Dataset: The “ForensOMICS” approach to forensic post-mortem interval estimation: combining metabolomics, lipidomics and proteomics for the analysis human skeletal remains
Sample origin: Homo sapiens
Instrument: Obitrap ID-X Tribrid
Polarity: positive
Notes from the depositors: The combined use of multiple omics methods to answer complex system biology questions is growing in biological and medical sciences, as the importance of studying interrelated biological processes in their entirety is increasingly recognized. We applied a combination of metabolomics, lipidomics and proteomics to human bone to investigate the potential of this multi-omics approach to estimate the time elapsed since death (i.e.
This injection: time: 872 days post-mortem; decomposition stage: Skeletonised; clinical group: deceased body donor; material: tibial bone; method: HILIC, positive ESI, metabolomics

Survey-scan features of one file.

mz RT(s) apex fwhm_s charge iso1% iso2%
144.1016 208 6.4e4 5 - - -
266.1109 208 6.3e4 6 - - -
118.1223 208 3.6e5 4 - - -
146.1536 208 1.1e5 5 - - -
294.1419 208 1.1e5 5 - - -
453.3432 208 1.1e5 4 1 26 -
339.2276 208 1.0e5 6 - - -
265.1177 208 7.9e4 5 - - -
156.1128 208 5.6e4 5 - - -
210.0845 209 2.3e5 4 - - -
169.0580 209 2.5e5 4 - - -
359.1924 209 9.2e4 5 - - -
321.1527 209 8.7e4 4 - - -
611.0525 209 6.0e4 7 - - -
324.1161 210 1.8e5 6 - - -
140.0469 210 1.5e5 5 - - -
102.0547 210 1.4e5 5 - - -
173.4609 210 9.8e4 7 - - -
282.1443 210 8.4e4 5 - - -
302.1341 211 1.7e5 6 1 18 -
227.1022 211 8.8e4 6 - - -
272.2215 211 6.3e4 5 - - -
111.0914 211 6.0e4 12 - - -
338.1957 211 8.0e4 11 - - -
278.1746 213 5.9e4 5 - - -
214.1797 214 3.7e5 6 1 10 -
188.1641 214 1.9e5 6 - - -
295.1371 214 1.5e5 5 - - -
247.1436 214 9.4e4 4 - - -
225.1593 214 8.8e4 5 - - -
518.3164 214 6.4e4 9 - - -
245.1854 214 6.1e4 7 - - -
469.2912 214 6.0e4 24 - - -
383.2654 214 5.8e4 6 - - -
199.1073 214 5.6e4 9 - - -
396.2743 214 5.4e4 6 - - -
256.1287 214 1.5e5 6 - - -
206.1019 214 1.2e5 5 - - -
315.2273 214 1.1e5 4 - - -
173.4582 214 7.4e4 6 - - -
314.1706 214 5.6e4 10 - - -
116.1067 214 5.6e4 5 - - -
187.0573 215 1.2e5 4 - - -
180.9902 215 7.2e4 5 - - -
322.2007 216 1.9e5 7 1 22 -
237.0842 216 9.3e4 4 - - -
457.3271 216 8.1e4 7 - - -
633.8121 216 1.0e5 4 - - -
174.1233 218 2.2e5 4 - - -
215.1750 218 2.1e5 5 - - -
246.1694 218 1.9e5 9 - - -
139.1226 218 1.8e5 5 - - -
122.0961 218 1.8e5 5 - - -
606.3686 218 7.0e4 13 - - -
215.1022 218 6.6e4 5 - - -
540.3294 218 6.2e4 9 2 53 -
183.1123 218 5.4e4 3 - - -
562.3422 218 8.5e4 6 2 55 -
386.2762 218 7.8e4 4 - - -
316.2226 218 7.8e4 3 - - -
584.3556 218 7.4e4 13 2 48 -
414.3060 218 6.3e4 5 - - -
291.1909 218 5.7e4 5 - - -
297.2166 219 2.4e5 5 1 20 -
224.1276 219 2.2e5 5 1 19 -
229.1178 219 1.7e5 5 - - -
750.5568 219 1.7e5 4 1 49 -
370.2800 219 9.2e4 3 - - -
299.1707 219 8.9e4 5 - - -
186.0757 219 8.3e4 9 - - -
326.2530 219 7.3e4 5 - - -
281.1238 219 7.2e4 5 - - -
458.3314 219 7.1e4 4 - - -
415.2547 219 7.0e4 4 - - -
282.2270 219 6.6e4 4 - - -
464.4304 219 6.4e4 9 - - -
612.4253 219 6.2e4 5 - - -
554.0585 219 1.0e5 3 - - -
387.2601 220 8.2e4 5 - - -
188.1277 221 1.2e5 6 - - -
628.3818 221 1.1e5 5 2 112 -
513.8169 221 1.1e5 5 - - -
332.2425 221 1.0e5 7 - - -
268.1285 221 6.7e4 6 - - -
257.1854 221 6.5e4 6 - - -
573.8492 221 6.3e4 4 - - -
300.1548 222 1.2e5 6 - - -
226.0681 222 1.0e5 7 - - -
393.2095 222 6.4e4 6 - - -
349.1830 222 7.6e4 3 - - -
437.2354 222 7.0e4 6 - - -
230.1746 223 6.5e4 5 - - -
141.0656 224 1.4e5 6 - - -
244.1287 224 1.3e5 5 - - -
217.1542 224 1.1e5 4 - - -
638.9715 224 1.1e5 4 - - -
650.3950 224 9.1e4 6 2 47 -
206.1747 224 7.3e4 4 - - -
188.1641 224 7.3e4 5 - - -
510.3267 224 6.7e4 6 - - -
